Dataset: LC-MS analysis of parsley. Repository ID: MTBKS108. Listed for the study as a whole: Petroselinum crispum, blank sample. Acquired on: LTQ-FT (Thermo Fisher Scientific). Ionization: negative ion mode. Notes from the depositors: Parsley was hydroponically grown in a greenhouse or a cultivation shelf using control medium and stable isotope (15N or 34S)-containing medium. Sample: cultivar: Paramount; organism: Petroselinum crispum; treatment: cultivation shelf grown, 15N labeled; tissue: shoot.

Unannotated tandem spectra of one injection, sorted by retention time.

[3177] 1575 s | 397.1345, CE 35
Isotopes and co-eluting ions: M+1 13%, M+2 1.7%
113.0233  17; 156.9498  14; 175.0031  24; 221.0827  42; 222.1172  45; 336.2317  21; 337.2043  34; 338.2026  54; 362.2113  13; 380.3049  100

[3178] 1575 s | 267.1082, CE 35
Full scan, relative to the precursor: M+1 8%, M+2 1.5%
82.9106  32; 149.9688  33; 180.0689  63; 223.9366  100; 225.0978  25; 250.1823  26

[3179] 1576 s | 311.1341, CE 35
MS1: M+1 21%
147.0673  40; 181.1491  8; 219.1397  53; 245.2748  13; 247.1779  25; 265.1352  100; 266.0848  4; 267.0509  48; 275.1863  4; 293.0219  11

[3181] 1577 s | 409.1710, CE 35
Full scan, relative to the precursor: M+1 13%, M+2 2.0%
179.0237  4; 363.2013  100

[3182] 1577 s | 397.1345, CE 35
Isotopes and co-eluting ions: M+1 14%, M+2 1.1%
112.9406  28; 157.0151  23; 160.9042  23; 175.0624  47; 221.1204  83; 335.1766  27; 337.2088  55; 338.2692  20; 379.2227  100; 380.2935  38

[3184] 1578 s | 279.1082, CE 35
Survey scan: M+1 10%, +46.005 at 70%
88.9323  52; 100.9686  52; 112.9818  72; 117.0415  10; 118.9523  100; 131.0447  21; 143.0405  28; 160.9216  13; 178.8977  27; 261.0995  22

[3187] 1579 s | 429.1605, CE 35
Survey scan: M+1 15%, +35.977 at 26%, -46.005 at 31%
337.2912  3; 369.1524  3; 383.1969  100; 411.0050  3

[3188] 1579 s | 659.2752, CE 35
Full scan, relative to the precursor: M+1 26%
295.1111  100; 363.3329  20; 381.2543  8; 455.3733  8; 523.1291  8; 525.3229  47; 559.2158  28; 597.5663  11; 612.7012  13; 641.1945  11

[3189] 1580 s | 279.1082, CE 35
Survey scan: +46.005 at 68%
88.8635  65; 100.9200  63; 112.9715  69; 116.9700  15; 118.8969  100; 131.0029  22; 143.0906  50; 160.9236  25; 179.0018  15; 261.2081  21

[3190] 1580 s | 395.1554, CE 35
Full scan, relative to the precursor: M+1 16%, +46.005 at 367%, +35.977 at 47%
131.0111  12; 148.9340  31; 160.9049  13; 233.1651  29; 263.1299  26; 293.1542  39; 347.1743  26; 349.1940  100; 351.1962  16; 377.1839  26

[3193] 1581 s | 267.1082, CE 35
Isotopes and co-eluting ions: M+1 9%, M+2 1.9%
174.8139  4; 207.1384  7; 221.1385  100; 248.9742  3

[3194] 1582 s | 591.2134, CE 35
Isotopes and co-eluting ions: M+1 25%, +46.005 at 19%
295.1259  100; 371.1802  5; 379.2314  7; 475.3334  3; 482.9752  4; 491.3171  6; 507.1151  3; 511.5621  4; 545.4850  5; 547.1795  6

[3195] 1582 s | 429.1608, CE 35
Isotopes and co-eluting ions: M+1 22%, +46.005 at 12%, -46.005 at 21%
312.2227  3; 337.2386  2; 369.2654  2; 383.2837  100; 384.7887  2; 385.4529  2; 411.1516  2

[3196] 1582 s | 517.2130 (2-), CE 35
285.3413  22; 379.2203  59; 425.1031  58; 427.1923  72; 440.7203  29; 457.0476  56; 471.2117  91; 473.1196  44; 481.4908  32; 499.2991  100

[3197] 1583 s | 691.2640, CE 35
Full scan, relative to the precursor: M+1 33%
295.1557  100; 349.0638  11; 397.2776  7; 473.3738  6; 501.4221  10; 619.4311  9; 630.5497  11; 642.8972  6; 647.4566  7; 673.3773  9

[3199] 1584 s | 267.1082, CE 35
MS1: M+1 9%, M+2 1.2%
96.9258  3; 183.1706  2; 206.9114  7; 221.1178  100; 235.1783  2

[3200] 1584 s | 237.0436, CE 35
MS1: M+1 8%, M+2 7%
74.9193  3; 136.9199  100; 174.9522  2; 190.9065  2

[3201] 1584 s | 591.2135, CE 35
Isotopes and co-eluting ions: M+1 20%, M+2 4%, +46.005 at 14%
227.0810  6; 279.1812  4; 295.1691  100; 363.1949  4; 443.4603  3; 467.5048  3; 491.2334  5; 499.3375  5; 545.2543  4; 573.2749  17

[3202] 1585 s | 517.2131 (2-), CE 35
154.8670  20; 348.8622  16; 350.1346  27; 394.9176  30; 421.1476  33; 425.1234  100; 455.3617  25; 471.2670  81; 473.0865  69; 499.1647  89

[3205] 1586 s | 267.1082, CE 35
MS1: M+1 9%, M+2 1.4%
177.1514  7; 179.1214  4; 203.0701  5; 221.0896  100; 222.9163  4

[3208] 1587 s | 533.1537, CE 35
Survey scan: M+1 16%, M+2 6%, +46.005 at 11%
259.1942  14; 300.9636  33; 343.3439  17; 415.4288  49; 432.9728  34; 445.1693  16; 495.3864  36; 497.5910  13; 505.3469  100; 515.0247  86

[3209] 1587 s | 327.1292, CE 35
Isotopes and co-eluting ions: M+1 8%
116.9514  6; 165.0878  15; 226.8857  18; 247.0152  5; 255.0405  5; 267.1722  6; 281.1750  100; 283.1622  8; 293.2041  5; 309.1923  14

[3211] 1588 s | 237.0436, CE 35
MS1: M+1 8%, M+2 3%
74.9486  3; 136.9172  100; 175.1014  2

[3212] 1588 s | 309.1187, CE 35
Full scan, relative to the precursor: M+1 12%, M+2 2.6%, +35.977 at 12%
128.9139  6; 147.1274  11; 178.9826  15; 225.0178  10; 237.1652  49; 257.1130  17; 263.1466  100; 265.1752  43; 275.1926  21; 291.0272  21

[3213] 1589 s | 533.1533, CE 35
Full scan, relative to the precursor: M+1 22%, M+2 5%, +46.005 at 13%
301.1179  100; 359.1856  12; 433.1425  20; 441.3256  14; 487.1339  28; 489.1448  34; 495.1133  24; 505.2471  73; 515.3355  27; 524.4227  15

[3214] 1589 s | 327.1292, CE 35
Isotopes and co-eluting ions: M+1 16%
144.8469  10; 164.9513  38; 180.9957  10; 205.0060  9; 225.2017  8; 227.0058  28; 242.9781  13; 281.1429  100; 283.1294  25; 309.2105  46

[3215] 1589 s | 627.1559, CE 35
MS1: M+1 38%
387.1857  54; 417.2028  44; 429.1981  5; 447.0570  17; 489.2581  19; 507.2191  100; 519.2733  28; 537.2700  15; 591.1362  5; 609.2682  27

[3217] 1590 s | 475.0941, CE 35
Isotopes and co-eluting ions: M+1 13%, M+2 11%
237.1692  37; 295.0031  46; 301.1639  38; 359.2834  26; 375.3361  24; 395.3252  100; 413.2553  29; 429.0031  56; 431.1514  57; 457.2772  73

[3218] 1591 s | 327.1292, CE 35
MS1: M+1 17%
125.0078  4; 149.1061  5; 165.0885  6; 207.1036  8; 226.7475  30; 243.1367  16; 265.1828  9; 281.1370  100; 283.2145  29; 309.1284  35

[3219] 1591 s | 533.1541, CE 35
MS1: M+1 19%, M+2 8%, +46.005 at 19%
301.1402  48; 333.0801  15; 433.1519  15; 435.1317  7; 473.3833  11; 486.9173  20; 491.3176  10; 505.2944  100; 514.4810  9; 515.3313  33

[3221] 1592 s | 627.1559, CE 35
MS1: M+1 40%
295.1308  5; 387.1851  50; 417.2208  47; 447.2684  17; 489.2064  26; 507.2371  100; 519.2142  13; 537.3203  22; 591.2711  7; 609.2490  38

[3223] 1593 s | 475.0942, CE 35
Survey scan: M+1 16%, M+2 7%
233.2318  46; 236.9024  48; 258.9617  40; 266.8597  30; 295.1006  69; 301.0864  34; 395.3695  87; 431.3110  49; 439.3496  40; 457.1678  100

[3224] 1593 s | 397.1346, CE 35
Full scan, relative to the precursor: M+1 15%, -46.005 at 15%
112.9669  13; 156.9135  15; 161.0217  18; 175.0406  27; 221.1954  52; 335.1620  18; 337.2329  34; 351.2273  53; 353.1473  14; 379.1494  100

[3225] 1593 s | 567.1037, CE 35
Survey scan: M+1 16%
225.0252  26; 325.0400  33; 339.2031  33; 381.2228  5; 393.1921  6; 435.2019  17; 453.1324  100; 466.9324  10; 522.5627  5; 523.2056  63

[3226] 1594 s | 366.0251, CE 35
276.0234  8; 319.9214  4; 321.1198  7; 322.0343  100

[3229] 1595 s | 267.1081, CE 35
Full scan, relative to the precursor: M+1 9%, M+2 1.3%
97.1299  9; 120.9024  4; 205.0774  7; 222.0247  100; 223.9634  9; 238.1502  36; 239.2795  7; 253.1036  6

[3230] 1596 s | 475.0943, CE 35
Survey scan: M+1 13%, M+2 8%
237.0476  18; 259.1121  29; 295.1135  23; 395.1899  100; 415.1465  27; 428.5240  19; 429.3371  19; 431.0410  20; 447.1514  19; 457.3203  28

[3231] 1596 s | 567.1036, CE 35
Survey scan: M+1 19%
225.0215  24; 325.0181  26; 339.2131  30; 381.1094  5; 393.1342  4; 435.1353  17; 453.1740  100; 466.9111  6; 522.4220  4; 523.1353  50

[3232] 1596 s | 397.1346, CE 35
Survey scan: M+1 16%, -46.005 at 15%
160.9883  10; 175.0308  20; 221.0470  38; 297.0859  12; 335.1314  18; 337.1374  21; 351.1848  84; 353.3522  16; 378.3326  8; 379.2603  100

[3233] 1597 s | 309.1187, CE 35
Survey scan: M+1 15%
147.0370  2; 265.2004  100; 267.1736  24; 293.2654  4

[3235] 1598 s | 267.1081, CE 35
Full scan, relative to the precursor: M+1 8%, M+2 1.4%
165.2063  15; 179.1078  100; 180.0171  13; 205.1120  9; 222.2231  59; 223.0033  24; 238.1041  25; 240.2327  11; 249.2993  18; 250.0726  10

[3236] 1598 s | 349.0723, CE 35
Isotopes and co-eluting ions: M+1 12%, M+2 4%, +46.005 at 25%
113.0040  5; 119.0314  9; 124.9933  46; 143.0334  8; 161.0561  6; 168.9033  100; 179.0184  32; 187.0805  5; 305.1783  6; 331.0989  6

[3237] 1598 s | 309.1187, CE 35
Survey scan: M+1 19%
147.0213  2; 219.0894  3; 238.1189  2; 265.1053  100; 266.1420  4; 267.1744  27; 293.3311  3

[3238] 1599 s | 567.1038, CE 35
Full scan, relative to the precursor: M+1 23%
225.0824  24; 325.0962  24; 339.0957  33; 393.2114  4; 435.1484  18; 452.1641  6; 453.2345  100; 466.9568  5; 522.2816  4; 523.1870  54

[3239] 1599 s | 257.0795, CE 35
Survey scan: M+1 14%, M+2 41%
135.1401  9; 139.0028  13; 169.0885  16; 180.9461  28; 195.0128  17; 209.0475  16; 211.1172  20; 213.1101  51; 229.1343  100; 239.1465  16

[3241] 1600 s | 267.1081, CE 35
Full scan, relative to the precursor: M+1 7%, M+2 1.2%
198.2410  20; 221.0294  23; 222.3061  100; 250.3951  11

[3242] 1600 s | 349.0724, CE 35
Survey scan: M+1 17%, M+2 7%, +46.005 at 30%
112.8681  6; 119.0914  7; 124.9196  43; 143.0226  9; 161.0050  4; 168.9734  100; 179.0162  37; 303.0399  4; 305.1878  4; 331.1493  4

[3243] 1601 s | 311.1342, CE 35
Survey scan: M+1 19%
219.2789  2; 265.2166  100; 266.0610  2; 267.1372  27; 293.0542  2

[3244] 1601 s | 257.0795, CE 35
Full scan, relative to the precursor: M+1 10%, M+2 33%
157.1226  13; 169.0864  25; 181.0256  100; 195.0039  24; 209.0496  95; 211.0558  26; 213.1479  74; 227.1105  42; 229.1825  81; 239.1171  85

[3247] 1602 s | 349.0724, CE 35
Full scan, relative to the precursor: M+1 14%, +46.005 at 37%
112.9584  9; 118.9090  8; 124.9712  44; 143.0003  13; 161.0117  13; 168.9345  100; 178.9034  34; 187.1296  6; 305.1199  5; 331.1722  5

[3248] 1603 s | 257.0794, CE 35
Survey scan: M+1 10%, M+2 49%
128.9167  10; 164.8912  15; 181.0112  17; 209.0883  100; 211.2140  22; 212.8978  48; 215.0889  12; 225.1593  12; 229.1442  48; 239.1928  38

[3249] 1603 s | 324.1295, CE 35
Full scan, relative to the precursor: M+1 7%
278.1665  100

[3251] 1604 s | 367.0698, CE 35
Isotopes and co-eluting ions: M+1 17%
249.0906  21; 283.0795  100; 321.2504  3; 322.0892  9; 323.0711  17

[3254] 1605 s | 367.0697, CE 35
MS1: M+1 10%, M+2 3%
249.0136  17; 283.0663  100; 322.0483  10; 323.0154  13

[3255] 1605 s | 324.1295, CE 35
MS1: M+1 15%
278.0910  100; 306.1305  3

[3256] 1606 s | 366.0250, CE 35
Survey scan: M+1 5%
276.0366  8; 320.1053  4; 321.3440  11; 322.0274  100

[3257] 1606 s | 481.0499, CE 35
353.2927  13; 369.1975  12; 397.0570  57; 415.2420  35; 429.1197  10; 435.2340  10; 437.1326  9; 447.2062  10; 462.0913  13; 463.1428  100

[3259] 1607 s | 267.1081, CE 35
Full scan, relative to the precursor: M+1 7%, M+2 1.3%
113.1058  2; 207.0691  2; 221.0061  100; 223.1648  3

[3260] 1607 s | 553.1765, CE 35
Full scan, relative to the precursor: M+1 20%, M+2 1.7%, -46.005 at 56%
355.3782  20; 389.2369  29; 436.1837  100; 437.4055  21; 453.1387  22; 493.0248  51; 494.4050  19; 507.2086  84; 509.2520  33; 535.1176  26

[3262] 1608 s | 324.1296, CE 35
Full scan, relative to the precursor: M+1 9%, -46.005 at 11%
278.0913  100; 306.1989  3

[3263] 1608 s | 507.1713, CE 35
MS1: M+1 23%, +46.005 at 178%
233.1274  10; 273.1418  3; 293.1756  96; 365.0387  4; 419.4759  3; 459.1280  100; 461.2152  3; 463.1494  4; 471.1909  39; 489.3064  85

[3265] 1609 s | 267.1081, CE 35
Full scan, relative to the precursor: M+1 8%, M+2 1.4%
149.0411  2; 174.8880  3; 221.0399  100; 223.0778  10; 239.2351  2; 249.0235  3

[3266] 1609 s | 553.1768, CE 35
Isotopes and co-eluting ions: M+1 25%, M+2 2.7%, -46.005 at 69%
217.7817  25; 331.2357  27; 350.1161  33; 376.3055  31; 419.1366  33; 451.4811  30; 455.0372  54; 509.2103  100; 517.2529  38; 535.2734  85

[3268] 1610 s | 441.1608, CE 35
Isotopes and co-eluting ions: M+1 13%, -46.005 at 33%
395.2072  100

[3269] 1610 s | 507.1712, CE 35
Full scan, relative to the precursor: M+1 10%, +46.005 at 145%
191.0441  7; 233.1424  7; 273.0837  4; 293.0650  100; 387.3206  2; 459.1432  94; 460.9986  4; 463.2520  4; 471.2718  43; 489.1617  88

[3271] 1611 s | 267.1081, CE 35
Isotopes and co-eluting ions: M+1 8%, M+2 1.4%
207.0856  7; 221.0408  100; 223.1689  8; 249.2206  3

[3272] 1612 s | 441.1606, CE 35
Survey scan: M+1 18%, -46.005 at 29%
395.2267  100

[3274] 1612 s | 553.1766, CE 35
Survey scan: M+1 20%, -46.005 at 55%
317.2952  16; 377.1577  14; 419.4142  17; 436.1854  20; 466.9534  27; 479.4247  16; 506.9494  22; 509.3483  28; 517.1216  17; 535.2025  100

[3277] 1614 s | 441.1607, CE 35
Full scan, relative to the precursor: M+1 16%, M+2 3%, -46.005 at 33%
395.1886  100

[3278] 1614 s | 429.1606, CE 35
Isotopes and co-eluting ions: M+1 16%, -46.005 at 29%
383.1808  100

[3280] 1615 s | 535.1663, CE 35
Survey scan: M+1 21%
174.9828  16; 179.1199  28; 191.0993  16; 197.0772  13; 337.2596  11; 345.2267  83; 459.2821  21; 475.2904  69; 503.3215  37; 517.2828  100

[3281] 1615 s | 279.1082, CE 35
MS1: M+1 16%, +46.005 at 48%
88.9569  79; 100.9668  70; 113.0191  83; 116.9940  16; 118.9468  100; 130.9244  21; 142.8898  58; 161.0160  15; 179.0377  21; 261.1002  13

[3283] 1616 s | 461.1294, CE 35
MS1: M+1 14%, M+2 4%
161.0200  4; 285.1899  14; 417.3053  100; 443.2006  18

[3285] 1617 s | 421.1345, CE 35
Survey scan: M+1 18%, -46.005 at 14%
195.1774  6; 327.1715  16; 356.3923  5; 357.0912  55; 374.9490  100; 377.0310  3; 383.2752  7; 384.2844  2; 403.2819  4

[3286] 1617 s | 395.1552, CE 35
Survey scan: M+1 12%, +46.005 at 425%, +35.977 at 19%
124.9466  13; 148.9452  16; 160.9898  25; 191.1127  14; 233.1033  34; 263.1647  100; 293.1238  47; 349.0847  12; 351.1666  8; 377.2671  9

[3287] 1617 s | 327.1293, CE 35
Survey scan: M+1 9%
146.9444  7; 150.0590  8; 161.0847  6; 165.0894  73; 211.1619  4; 259.0394  15; 265.1487  8; 281.0673  100; 283.1517  9; 309.1954  23

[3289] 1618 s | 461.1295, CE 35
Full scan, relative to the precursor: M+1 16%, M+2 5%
160.9564  3; 285.1196  14; 417.2036  100; 443.2884  19

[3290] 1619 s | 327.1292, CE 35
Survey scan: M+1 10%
160.9540  6; 164.9496  40; 235.0578  4; 243.1845  5; 259.1396  10; 264.9466  5; 279.1922  4; 281.1939  100; 283.0832  11; 309.2691  18

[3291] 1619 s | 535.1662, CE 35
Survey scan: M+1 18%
156.8931  15; 172.9976  23; 179.0304  22; 345.1284  41; 401.0995  14; 475.2037  71; 491.2382  15; 499.3365  18; 503.2209  19; 517.2087  100

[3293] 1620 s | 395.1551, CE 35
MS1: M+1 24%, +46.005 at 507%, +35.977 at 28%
149.0260  82; 160.8879  41; 191.0497  33; 220.9276  22; 233.0447  31; 263.1783  100; 293.0834  36; 349.2559  19; 351.2547  18; 377.2641  25

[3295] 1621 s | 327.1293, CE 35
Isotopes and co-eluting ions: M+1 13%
160.9587  6; 165.0353  41; 207.1461  3; 227.0925  5; 242.8702  2; 255.0313  2; 265.0435  3; 281.1611  100; 283.0423  13; 309.1525  14

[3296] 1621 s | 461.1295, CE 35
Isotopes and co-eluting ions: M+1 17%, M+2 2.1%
161.0239  4; 285.0901  12; 417.1840  100; 443.1766  19

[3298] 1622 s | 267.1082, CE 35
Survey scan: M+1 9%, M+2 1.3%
138.0182  40; 162.8861  13; 164.1633  29; 208.0415  83; 221.9798  38; 224.0323  100; 241.2445  24

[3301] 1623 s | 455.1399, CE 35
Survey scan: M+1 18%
339.0603  15; 341.1465  2; 355.1993  5; 367.1258  3; 369.2444  5; 409.2555  13; 411.2621  100; 419.1913  2; 424.3423  3; 437.3668  7

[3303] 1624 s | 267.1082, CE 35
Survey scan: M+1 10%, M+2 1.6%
151.0564  99; 153.9864  30; 196.2193  100; 208.2585  37; 224.1869  35

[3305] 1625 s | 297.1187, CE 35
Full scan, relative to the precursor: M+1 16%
106.9365  6; 135.0705  55; 161.0647  14; 174.1639  4; 180.9364  5; 205.0269  6; 225.0793  5; 251.1497  100; 253.1212  19; 279.2044  30

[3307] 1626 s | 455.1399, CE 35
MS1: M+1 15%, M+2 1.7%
339.2815  7; 409.1824  3; 411.2254  100; 437.1910  5

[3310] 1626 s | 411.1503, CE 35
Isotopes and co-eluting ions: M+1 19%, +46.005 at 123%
351.2693  31; 365.3207  8; 369.2033  100

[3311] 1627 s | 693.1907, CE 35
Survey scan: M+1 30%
351.1213  21; 413.1894  20; 421.1707  28; 577.2455  22; 593.3987  49; 611.2720  35; 647.1168  100; 648.3272  27; 674.3701  33; 675.2871  45

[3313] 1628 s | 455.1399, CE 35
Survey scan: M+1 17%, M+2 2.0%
339.1246  2; 411.2518  100

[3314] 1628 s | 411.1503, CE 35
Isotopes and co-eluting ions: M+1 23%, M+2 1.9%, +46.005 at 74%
207.1483  3; 351.2124  30; 365.4094  4; 369.2259  100

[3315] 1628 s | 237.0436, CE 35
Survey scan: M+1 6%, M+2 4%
74.9270  3; 136.9508  100; 175.0476  2

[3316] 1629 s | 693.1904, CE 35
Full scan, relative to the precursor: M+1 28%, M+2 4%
341.1711  80; 351.3590  53; 359.0729  36; 421.2682  100; 558.3152  42; 575.4000  31; 576.5310  29; 648.8578  38; 674.2448  63; 675.2327  73

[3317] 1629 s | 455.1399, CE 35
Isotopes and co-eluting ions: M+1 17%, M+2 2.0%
339.1689  2; 357.0754  2; 411.2220  100; 413.1514  6

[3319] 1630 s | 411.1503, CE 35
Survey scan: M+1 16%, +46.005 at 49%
207.1454  3; 351.1954  34; 365.2841  4; 369.2032  100

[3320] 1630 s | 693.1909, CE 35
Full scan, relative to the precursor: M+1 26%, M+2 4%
341.0778  50; 351.1274  57; 421.1973  56; 485.5820  44; 575.1909  47; 576.6174  47; 593.5649  100; 607.3441  26; 674.3132  33; 675.1420  55

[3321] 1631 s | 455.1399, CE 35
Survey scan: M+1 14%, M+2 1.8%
339.2419  7; 340.2755  9; 356.1235  33; 363.9916  5; 368.0538  7; 369.4017  6; 410.3643  33; 411.2770  17; 412.2231  100; 438.3099  8

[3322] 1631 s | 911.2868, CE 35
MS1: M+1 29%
351.3461  10; 369.2359  20; 409.1597  5; 411.2805  100; 454.9814  61; 472.9020  6; 672.3050  6; 673.0954  6; 713.3101  5; 892.2748  12

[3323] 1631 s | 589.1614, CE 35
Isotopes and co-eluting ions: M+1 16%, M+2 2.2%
225.1143  19; 251.1784  14; 259.0066  17; 283.0735  18; 438.7680  14; 439.4233  25; 463.4545  17; 471.2241  100; 491.3798  17; 571.1887  45

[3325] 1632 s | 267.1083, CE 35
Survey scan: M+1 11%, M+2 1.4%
87.0601  2; 161.1318  9; 174.1722  3; 175.1559  3; 202.7868  4; 207.0904  16; 221.0442  100; 236.8665  5; 249.0892  9

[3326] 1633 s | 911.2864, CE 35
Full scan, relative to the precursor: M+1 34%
369.1710  13; 411.0346  100; 411.6835  6; 454.3027  22; 455.1703  16; 631.3057  9; 635.0114  11; 866.5059  12; 867.8055  5; 893.3061  8

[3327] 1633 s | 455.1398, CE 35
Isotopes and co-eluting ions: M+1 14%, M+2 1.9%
161.1133  7; 340.3460  22; 355.9967  12; 367.9712  20; 370.1055  5; 409.4824  8; 410.3208  82; 411.3586  26; 412.2589  100; 438.2268  11

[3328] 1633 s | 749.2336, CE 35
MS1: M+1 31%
293.0386  32; 411.1781  70; 447.3433  25; 454.6510  24; 585.0261  24; 605.0596  29; 629.3040  29; 649.1882  17; 705.2867  100; 731.3534  29

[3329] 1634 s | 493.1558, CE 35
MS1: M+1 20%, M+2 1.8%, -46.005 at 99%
172.9708  13; 257.0558  23; 275.2329  32; 285.2040  79; 372.1256  13; 377.3343  10; 414.2618  11; 447.3527  10; 448.8757  28; 475.2602  100

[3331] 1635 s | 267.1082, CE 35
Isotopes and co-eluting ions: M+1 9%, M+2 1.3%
113.1018  7; 131.0120  3; 154.8980  2; 207.0898  14; 208.2416  2; 221.1720  100; 223.0095  11; 249.0163  12

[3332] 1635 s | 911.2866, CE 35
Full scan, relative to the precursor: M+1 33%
369.2935  28; 411.2043  100; 455.0778  19; 495.4381  3; 809.9984  2; 880.5726  4; 892.2380  8

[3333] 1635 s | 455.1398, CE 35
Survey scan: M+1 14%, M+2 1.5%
312.1732  4; 324.1899  6; 336.3023  15; 339.6501  6; 340.2757  22; 356.0771  9; 368.1213  4; 396.2012  4; 410.2882  61; 412.3071  100

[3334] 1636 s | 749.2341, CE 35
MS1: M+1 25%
369.3503  34; 411.2315  100; 431.2867  17; 455.1307  17; 543.0486  19; 629.3502  38; 643.6136  20; 687.4540  33; 705.4753  74; 726.9100  45

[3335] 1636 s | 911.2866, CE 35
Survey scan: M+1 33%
411.0374  100; 412.2405  41; 454.9788  31; 455.8385  77; 735.4910  19; 826.1106  26; 830.5220  16; 833.4501  26; 867.1599  29; 894.5142  14

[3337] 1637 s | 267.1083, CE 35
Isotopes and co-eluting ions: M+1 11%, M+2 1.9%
97.0201  4; 130.9361  4; 142.9256  3; 161.0403  3; 174.8377  4; 179.1201  8; 207.0368  28; 221.0062  100

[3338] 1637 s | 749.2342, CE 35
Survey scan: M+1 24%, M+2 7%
293.0004  13; 411.1440  100; 454.8583  56; 632.8839  10; 651.5073  23; 663.3687  9; 687.4222  21; 705.5203  46; 730.7827  15; 731.5555  17

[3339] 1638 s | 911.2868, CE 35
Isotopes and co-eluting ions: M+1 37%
369.1168  6; 411.0724  100; 412.1564  24; 454.9520  6; 603.5739  8; 823.6605  7; 867.4116  8; 872.0724  17; 894.0446  36; 894.6531  13

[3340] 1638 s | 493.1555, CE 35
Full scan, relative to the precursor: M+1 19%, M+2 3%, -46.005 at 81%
275.0521  15; 283.1184  5; 285.1496  100; 307.0994  5; 372.9713  5; 426.0012  5; 447.0229  7; 449.2616  16; 474.3990  25; 475.3410  49

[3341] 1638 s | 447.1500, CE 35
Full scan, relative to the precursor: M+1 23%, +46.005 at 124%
233.0926  2; 293.1556  44; 353.2083  4; 359.1581  13; 429.1984  100

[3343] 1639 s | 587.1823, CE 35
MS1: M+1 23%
289.2498  40; 403.2716  29; 421.0002  42; 425.4181  27; 473.1236  18; 542.7812  61; 550.5983  20; 551.3896  22; 555.0387  37; 569.3477  100

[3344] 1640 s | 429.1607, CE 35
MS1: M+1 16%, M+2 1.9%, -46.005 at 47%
265.1643  2; 293.1855  6; 313.2400  2; 383.1464  100

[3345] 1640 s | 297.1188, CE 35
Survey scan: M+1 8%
100.8913  2; 118.8661  4; 135.0902  4; 178.9399  50; 196.8336  2; 251.1736  100; 253.1732  24; 279.1552  11

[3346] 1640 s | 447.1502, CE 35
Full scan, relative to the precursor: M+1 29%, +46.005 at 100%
233.0712  2; 293.0978  45; 353.1672  3; 359.1495  11; 429.2268  100
